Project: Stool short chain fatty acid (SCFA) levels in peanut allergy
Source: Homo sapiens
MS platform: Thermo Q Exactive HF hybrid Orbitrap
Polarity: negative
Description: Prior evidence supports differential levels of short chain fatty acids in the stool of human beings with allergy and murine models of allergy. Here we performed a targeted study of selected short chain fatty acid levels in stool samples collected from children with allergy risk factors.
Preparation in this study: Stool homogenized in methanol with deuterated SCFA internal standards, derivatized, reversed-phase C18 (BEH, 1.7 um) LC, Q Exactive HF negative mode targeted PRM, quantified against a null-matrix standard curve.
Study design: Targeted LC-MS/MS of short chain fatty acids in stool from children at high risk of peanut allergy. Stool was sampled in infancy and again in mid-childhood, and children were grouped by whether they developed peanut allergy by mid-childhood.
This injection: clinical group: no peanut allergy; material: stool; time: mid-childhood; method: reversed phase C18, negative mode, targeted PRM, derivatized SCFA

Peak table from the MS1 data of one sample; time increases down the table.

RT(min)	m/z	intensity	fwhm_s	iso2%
7.97	242.0337	6.4e3	3	-
7.97	421.9565	6.3e3	3	-
7.97	206.0067	6.2e3	3	-
7.97	384.9720	5.0e3	3	-
7.97	383.9825	6.2e3	3	-
7.97	193.0865	5.3e3	2	-
7.97	235.9883	5.1e3	2	-
7.97	193.9262	4.8e3	64	-
7.98	417.9254	4.4e3	12	-
7.98	299.0960	4.2e3	6	-
7.98	444.8914	3.9e3	10	-
7.98	296.8903	6.8e3	66	-
7.98	248.8908	3.9e3	11	-
7.98	163.0393	3.8e3	8	-
7.99	387.1149	4.1e3	3	-
7.99	168.0295	4.1e3	2	-
7.99	334.0659	8.9e3	3	-
7.99	298.1565	4.9e3	24	-
8.01	222.9835	4.1e3	10	-
8.01	185.0813	1.1e4	4	-
8.01	314.8510	4.6e3	37	-
8.01	327.8595	4.1e3	3	-
8.02	261.8511	1.9e4	65	-
8.02	201.9057	7.9e3	64	-
8.02	160.9347	4.7e3	9	-
8.02	332.9323	4.5e3	21	-
8.02	242.8744	4.0e3	3	-
8.02	196.9214	9.7e3	60	-
8.02	318.8751	6.2e3	9	-
8.02	241.9136	4.0e3	3	-
8.03	181.0160	5.3e3	4	-
8.03	248.0677	5.2e3	2	-
8.03	356.8881	5.1e3	45	-
8.03	244.8880	4.3e3	2	-
8.03	376.1518	1.2e4	4	-
8.03	339.2001	6.4e3	17	-
8.03	444.1278	5.8e3	2	-
8.04	246.8864	1.1e4	48	-
8.04	292.9870	7.2e3	65	-
8.04	342.1189	6.6e3	2	-
8.04	322.8932	5.0e3	3	-
8.04	196.9434	4.4e3	10	-
8.04	185.0062	3.9e3	14	-
8.04	229.1320	2.4e4	3	-
8.04	300.0990	1.0e4	3	-
8.04	159.1018	7.6e3	15	-
8.04	345.8644	5.0e3	3	-
8.04	199.9392	4.4e3	3	-
8.05	235.9907	9.5e3	5	-
8.05	174.9150	6.2e3	2	-
8.05	343.1587	1.9e4	17	-
8.05	313.1118	1.7e4	3	-
8.05	222.9108	1.0e4	67	-
8.06	320.8910	1.6e4	6	-
8.06	366.0353	1.8e4	5	-
8.06	349.9720	1.5e4	2	-
8.07	332.9220	2.7e4	6	-
8.07	301.1234	2.5e4	4	-
8.07	443.8657	1.8e4	155	-
8.07	335.0331	1.8e4	3	-
8.08	199.0066	2.4e4	5	-
8.08	196.9464	2.3e4	5	-
8.08	260.0775	1.9e4	4	-
8.08	307.0315	1.6e4	4	-
8.08	182.1007	2.7e4	4	-
8.08	400.9096	2.0e4	4	-
8.08	317.0036	2.0e4	4	-
8.08	362.9411	1.7e4	7	-
8.08	222.6884	1.6e4	4	-
8.08	402.0126	1.4e4	3	-
8.09	294.0735	2.5e4	3	-
8.09	264.0782	2.5e4	4	-
8.09	220.9658	2.0e4	5	-
8.09	152.0456	1.8e4	3	-
8.09	338.0940	2.5e4	5	-
8.09	232.7632	2.1e4	2	-
8.09	325.0323	2.0e4	4	-
8.09	427.9885	1.7e4	5	-
8.09	420.0126	1.5e4	3	-
8.09	272.8989	1.5e4	3	-
8.09	170.9408	1.4e4	5	-
8.10	230.9552	2.5e4	4	-
8.10	361.0823	1.7e4	5	-
8.11	259.9337	1.9e4	4	-
8.11	154.9273	1.6e4	6	-
8.11	394.8914	1.4e4	1	-
8.11	260.0621	1.3e4	2	-
8.11	372.9022	1.3e4	5	-
8.11	174.9968	6.9e3	2	-
8.12	159.0654	1.3e4	4	-
8.12	187.9411	9.5e3	3	-
8.12	190.8878	1.0e4	4	-
8.12	233.9465	7.5e3	3	-
8.12	339.9091	7.3e3	2	-
8.13	365.8837	2.5e4	8	-
8.13	280.0939	2.0e4	3	-
8.13	308.1254	1.7e4	2	-
8.13	199.9207	1.0e4	5	-
8.13	235.8624	9.4e3	3	-
8.13	333.8982	1.5e4	3	-
